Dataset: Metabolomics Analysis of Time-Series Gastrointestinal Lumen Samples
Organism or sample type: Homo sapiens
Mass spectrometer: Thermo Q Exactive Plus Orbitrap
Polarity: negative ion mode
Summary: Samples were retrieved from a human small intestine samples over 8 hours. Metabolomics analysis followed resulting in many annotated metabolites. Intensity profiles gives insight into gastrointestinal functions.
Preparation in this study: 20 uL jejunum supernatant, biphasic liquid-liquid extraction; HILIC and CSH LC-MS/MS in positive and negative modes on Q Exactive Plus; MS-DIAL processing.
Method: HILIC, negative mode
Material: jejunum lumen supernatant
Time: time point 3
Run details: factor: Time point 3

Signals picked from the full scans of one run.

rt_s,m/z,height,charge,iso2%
543,115.9191,9.9e4,-,-
543,325.1129,8.6e4,1,-
544,100.9320,1.5e5,-,-
544,359.1562,1.5e5,1,-
544,345.1404,1.1e5,1,-
544,221.9017,8.3e4,-,-
544,565.1846,4.0e5,2,-
544,529.2248,1.6e5,1,-
545,235.0748,1.0e5,1,-
546,554.2930,2.1e5,1,5
546,243.0589,2.1e5,1,-
546,332.1453,1.5e5,1,-
546,573.2512,1.3e5,1,6
546,315.9993,1.1e5,1,-
546,132.8663,1.8e5,-,-
547,393.1405,1.4e5,1,-
547,61.9868,1.3e5,-,-
547,309.0962,7.8e4,1,29
547,579.2883,1.7e5,1,-
547,318.1296,1.1e5,1,-
547,290.1349,7.8e4,1,-
547,105.0177,2.6e5,-,-
547,199.0324,1.2e5,-,-
547,438.1616,8.2e4,1,-
548,354.1772,2.0e5,1,-
548,134.8635,1.4e5,-,-
548,320.1452,8.8e4,1,-
548,495.1810,9.0e4,1,-
549,167.9958,3.0e5,1,5
549,419.1773,2.0e5,1,-
549,100.9320,1.3e5,-,-
549,221.0590,3.5e5,1,4
549,105.0179,2.6e5,-,-
549,145.0603,2.5e5,1,-
549,506.2087,1.4e5,1,-
549,61.9868,1.2e5,-,-
550,259.0120,1.1e5,-,-
550,216.0978,4.5e5,1,-
550,276.1191,4.3e5,1,-
550,132.8663,2.0e5,-,-
550,100.9320,1.4e5,-,-
551,586.2465,3.5e5,1,6
551,391.1824,2.6e5,1,-
551,317.1455,2.1e5,1,-
551,258.1814,2.1e5,-,-
552,571.3083,9.5e4,1,-
552,105.0177,3.1e5,-,-
552,116.9270,2.6e5,-,-
553,331.1249,3.8e5,1,2
553,289.1145,9.8e4,1,-
553,288.1192,2.9e5,1,3
554,233.0768,3.0e5,1,-
554,270.0701,1.3e5,1,-
554,132.8663,2.1e5,-,-
554,345.2132,1.0e5,1,-
554,273.0697,1.1e5,-,-
555,269.0747,1.5e5,1,-
555,549.1430,9.8e4,1,11
555,333.1406,2.8e5,1,-
555,116.9269,2.3e5,-,-
555,569.3039,1.1e5,1,-
556,381.1404,1.6e5,1,-
556,304.1141,1.4e5,-,-
556,88.0388,7.5e4,-,-
556,185.0554,5.9e5,1,-
556,131.0446,1.8e5,-,-
556,225.0481,1.2e5,1,-
556,276.1192,1.8e5,1,-
557,354.1772,2.8e5,-,-
557,253.1297,1.9e5,1,-
557,345.1406,1.4e5,1,-
557,466.1598,1.0e5,1,-
557,131.0334,1.4e5,-,-
557,533.2198,1.2e5,1,-
557,131.0446,4.6e5,1,-
557,246.1086,3.6e5,1,-
557,135.0475,1.5e5,-,-
557,229.0432,1.5e5,-,-
557,225.0176,7.9e4,-,-
558,344.1564,4.1e5,1,-
558,113.0230,2.1e5,-,-
558,303.1300,2.1e5,1,-
558,255.9784,1.6e5,-,-
558,346.1246,1.0e5,1,-
558,323.1198,9.3e4,-,-
558,725.3103,7.7e4,1,-
558,377.0802,7.4e4,-,-
558,100.9320,1.3e5,-,-
558,131.0447,3.4e5,1,-
558,133.0127,1.1e5,-,-
558,244.1657,8.8e4,1,-
559,388.1463,2.0e5,1,-
559,645.2838,1.3e5,1,-
559,547.2355,8.4e4,1,-
559,273.1197,3.7e5,1,-
559,113.0228,2.4e5,-,-
559,331.1249,1.7e5,1,-
559,221.0590,1.3e5,1,-
559,306.1297,2.8e5,1,-
559,800.3268,8.8e4,2,-
560,236.0223,8.9e4,-,-
560,89.0228,4.3e5,-,-
561,342.1230,1.6e5,1,-
561,560.2936,1.5e5,1,-
561,740.3574,9.9e4,1,-
561,377.1665,8.1e4,1,-
561,192.0501,8.0e4,-,-
561,189.0504,5.4e5,1,-
561,261.0220,3.6e5,-,-
561,113.0228,3.6e5,1,-
561,132.8663,1.9e5,-,-
561,91.0576,1.3e5,-,-
562,409.0587,2.2e5,1,-
562,290.0985,3.5e5,1,32
562,116.9270,2.4e5,-,-
562,195.0381,1.6e5,-,-
562,100.9320,1.4e5,-,-
562,363.1511,1.2e5,1,-
562,101.0228,1.1e5,-,-
562,437.1698,1.1e5,1,-
562,574.2463,1.1e5,1,-
562,229.0110,1.0e5,1,30
562,250.9930,8.0e4,-,-
562,360.1513,7.9e4,1,-
562,134.0412,1.8e5,-,-
562,61.9868,1.0e5,-,-
562,72.9915,9.7e4,-,-
563,85.0279,7.5e4,-,-
563,131.0334,2.8e5,-,-
563,87.0072,7.9e4,-,-
563,503.2096,3.1e5,1,-
563,387.0769,2.8e5,1,2
563,191.0185,2.7e5,1,26
563,562.2465,2.7e5,1,-
563,251.0698,1.6e5,1,-
563,351.0726,1.0e5,-,-
563,530.2202,8.2e4,1,-
563,590.2253,7.6e4,2,-
564,113.0228,3.7e5,-,-
564,175.0234,2.1e5,1,-
564,134.0412,2.1e5,-,-
564,133.0127,1.5e5,-,-
564,152.0008,1.3e5,-,-
564,103.0021,1.2e5,-,-
564,345.1405,1.1e5,1,-
564,163.0233,9.7e4,-,-
564,395.0624,9.1e4,1,-
564,71.0122,7.8e4,-,-
564,88.0388,7.4e4,-,-
564,259.1040,1.8e5,1,-
565,161.0553,6.1e5,1,-
565,202.0821,2.9e5,1,-
565,426.1355,1.0e5,1,-
565,306.1297,8.2e4,1,-
565,293.0793,7.6e4,-,-
565,372.1513,1.8e5,1,-
566,332.1089,4.0e5,1,2
566,279.0647,2.0e5,1,3
566,100.9320,1.3e5,-,-
566,242.0773,9.1e4,-,-
566,418.1720,7.9e4,-,-
566,376.1350,9.4e4,1,-
566,132.0287,1.6e5,-,-
566,91.0576,2.3e5,-,-
566,275.9761,1.2e5,-,-
567,559.3082,1.4e5,1,-
567,497.1724,8.9e4,1,-
567,134.0412,2.6e5,-,-
567,116.9269,2.0e5,-,-
567,273.1197,1.9e5,1,-
567,132.8663,1.6e5,-,-
567,133.0127,1.4e5,-,-
567,278.0807,1.2e5,1,-
567,96.9680,1.2e5,-,-
567,308.1606,1.1e5,1,-
567,261.0720,4.2e5,1,-
567,132.0287,1.6e5,-,-
567,244.1657,1.2e5,1,-
568,225.0982,1.5e5,1,-
568,113.0228,2.5e5,-,-
568,131.0334,1.8e5,-,-
568,456.1460,1.1e5,1,-
568,361.1355,1.0e5,1,-
569,133.0127,1.4e5,-,-
569,91.0577,2.5e5,-,-
569,116.9270,1.8e5,-,-
569,546.2152,1.8e5,1,-
569,100.9320,1.3e5,-,-
569,131.0334,2.2e5,-,-
570,317.1091,3.6e5,1,3
570,334.1246,2.2e5,1,-
570,420.1724,1.1e5,1,-
570,488.1984,8.8e4,-,-
571,319.1248,5.0e5,1,1
571,246.0722,4.2e5,1,-
571,96.9682,1.6e5,-,-
571,577.2460,1.4e5,1,-
571,320.1089,1.0e5,1,-
571,215.0662,4.3e5,1,-
571,161.0553,1.1e5,-,-
